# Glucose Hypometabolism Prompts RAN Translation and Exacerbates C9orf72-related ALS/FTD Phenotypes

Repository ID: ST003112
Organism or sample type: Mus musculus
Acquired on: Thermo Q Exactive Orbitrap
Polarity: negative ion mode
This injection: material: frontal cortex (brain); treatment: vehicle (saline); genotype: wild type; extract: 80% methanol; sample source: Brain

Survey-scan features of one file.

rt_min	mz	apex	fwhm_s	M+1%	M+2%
11.30	156.912	1.0e5	13	-	-
11.30	522.087	9.1e4	15	-	-
11.30	360.034	5.2e4	12	-	-
11.30	331.046	3.5e4	8	-	-
11.30	350.883	2.9e4	9	-	-
11.32	393.013	2.9e5	9	25	-
11.32	146.066	1.1e5	9	-	-
11.32	127.003	1.0e5	14	-	-
11.32	146.236	8.9e4	13	-	-
11.32	86.000	7.6e4	6	-	-
11.32	526.072	7.1e4	9	-	-
11.32	173.045	6.4e4	51	-	-
11.32	244.013	4.0e4	14	-	-
11.32	87.045	3.5e4	8	-	-
11.32	89.045	3.0e4	45	-	-
11.32	357.134	2.9e4	11	-	-
11.32	329.067	2.4e4	5	-	-
11.34	122.025	1.8e5	29	-	-
11.34	174.708	1.8e5	8	-	-
11.34	436.023	1.6e5	12	-	-
11.34	634.153	1.6e5	8	-	-
11.34	663.131	9.6e4	8	-	-
11.34	139.015	8.2e4	61	-	-
11.34	372.031	7.6e4	6	-	-
11.36	190.015	2.4e5	25	-	-
11.36	321.087	1.7e5	20	-	-
11.36	487.099	1.7e5	11	-	-
11.36	196.028	8.4e4	11	-	-
11.36	234.034	6.7e4	4	-	-
11.36	389.012	6.3e4	7	-	-
11.36	100.040	5.9e4	11	-	-
11.36	128.072	3.5e4	37	-	-
11.36	87.766	3.2e4	12	-	-
11.38	238.020	1.6e5	17	-	-
11.38	257.028	1.2e5	8	-	-
11.38	175.275	1.0e5	9	-	-
11.38	175.004	9.7e4	11	-	-
11.38	478.131	8.7e4	8	-	-
11.38	157.050	7.8e4	65	-	-
11.38	362.050	7.8e4	9	-	-
11.38	284.089	6.7e4	14	-	-
11.38	147.020	5.7e4	8	-	-
11.38	128.074	4.5e4	17	-	-
11.40	142.998	2.6e5	13	-	-
11.40	391.032	1.3e5	13	-	-
11.40	127.003	1.1e5	31	-	-
11.40	166.050	4.8e4	7	-	-
11.40	108.045	4.6e4	20	-	-
11.40	514.996	4.2e4	15	-	-
11.40	109.029	2.5e4	11	-	-
11.42	330.044	2.3e5	6	-	-
11.42	393.048	2.1e5	20	-	-
11.42	766.107	1.9e5	13	49	-
11.42	265.020	9.4e4	14	-	-
11.42	563.183	5.3e4	9	-	-
11.42	254.006	5.1e4	20	-	-
11.42	276.036	4.5e4	13	-	-
11.44	161.045	2.7e5	7	-	-
11.44	301.065	2.4e5	8	-	-
11.44	392.051	5.6e4	14	-	-
11.44	308.999	2.5e4	6	-	-
11.46	442.972	9.9e4	9	-	-
11.46	620.137	6.7e4	6	-	-
11.46	463.049	6.3e4	13	-	-
11.46	190.007	5.2e4	18	-	-
11.46	341.051	5.0e4	13	-	-
11.46	390.036	1.9e4	9	-	-
11.48	295.002	1.8e5	7	-	-
11.48	116.007	1.3e5	22	-	-
11.48	267.072	6.5e4	13	-	-
11.48	306.047	5.2e4	6	-	-
11.48	294.006	4.2e4	6	-	-
11.48	157.006	3.3e4	26	-	-
11.48	127.897	2.5e4	15	-	-
11.50	71.014	1.8e5	17	-	-
11.50	73.029	1.5e5	170	-	-
11.50	394.098	1.3e5	12	-	-
11.50	372.980	1.1e5	9	-	-
11.50	551.123	6.5e4	8	-	-
11.50	221.066	6.3e4	36	-	-
11.50	192.033	5.7e4	27	-	-
11.50	257.078	5.6e4	6	-	-
11.50	275.088	5.4e4	6	-	-
11.50	326.110	5.2e4	19	-	-
11.50	303.023	5.1e4	7	-	-
11.50	113.061	2.1e4	17	-	-
11.50	450.137	1.9e4	7	-	-
11.52	346.984	2.9e5	12	-	-
11.52	386.097	2.1e5	7	-	-
11.52	239.177	1.7e5	7	-	-
11.52	299.034	1.4e5	7	-	-
11.52	251.052	1.4e5	20	-	-
11.52	310.963	1.2e5	8	-	-
11.52	179.118	1.1e5	8	-	-
11.52	390.071	1.1e5	12	-	-
11.52	440.051	1.0e5	7	-	-
11.52	265.067	9.9e4	11	-	-
11.52	131.823	9.5e4	13	-	-
11.52	179.045	9.1e4	14	-	-
11.52	344.968	8.8e4	9	-	-
